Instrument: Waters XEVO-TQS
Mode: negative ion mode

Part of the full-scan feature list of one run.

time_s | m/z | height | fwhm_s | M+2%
34 | 223.813 | 2.1e7 | 30 | -
37 | 325.089 | 9.5e7 | 8 | -
37 | 325.217 | 8.5e7 | 13 | -
37 | 325.281 | 8.3e7 | 8 | -
37 | 324.961 | 8.0e7 | 8 | -
37 | 325.025 | 7.7e7 | 8 | -
37 | 325.153 | 7.7e7 | 13 | -
37 | 324.833 | 7.6e7 | 8 | -
37 | 324.897 | 7.6e7 | 13 | -
37 | 324.705 | 7.1e7 | 8 | -
37 | 325.345 | 6.8e7 | 16 | -
37 | 324.769 | 6.6e7 | 8 | -
37 | 325.409 | 6.4e7 | 8 | -
37 | 325.473 | 5.1e7 | 8 | -
37 | 223.237 | 4.8e7 | 16 | -
37 | 223.301 | 3.8e7 | 18 | -
37 | 325.537 | 3.3e7 | 11 | -
37 | 325.601 | 2.6e7 | 11 | -
37 | 324.513 | 2.5e7 | 11 | -
37 | 223.365 | 2.4e7 | 16 | -
37 | 326.177 | 2.3e7 | 11 | -
37 | 298.522 | 2.1e7 | 13 | -
37 | 298.714 | 2.1e7 | 11 | -
37 | 298.842 | 2.1e7 | 13 | -
37 | 296.922 | 2.0e7 | 8 | -
37 | 299.162 | 1.9e7 | 8 | -
37 | 296.794 | 1.9e7 | 8 | -
37 | 296.986 | 1.9e7 | 8 | -
37 | 223.429 | 1.9e7 | 16 | -
37 | 297.242 | 1.8e7 | 8 | -
37 | 223.877 | 1.8e7 | 35 | -
37 | 297.050 | 1.7e7 | 8 | -
37 | 223.941 | 1.6e7 | 33 | -
37 | 296.602 | 1.6e7 | 8 | -
37 | 223.685 | 1.6e7 | 33 | -
37 | 297.178 | 1.6e7 | 8 | -
37 | 296.730 | 1.6e7 | 8 | -
37 | 223.493 | 1.4e7 | 30 | -
37 | 297.370 | 1.4e7 | 8 | -
37 | 224.069 | 1.3e7 | 16 | -
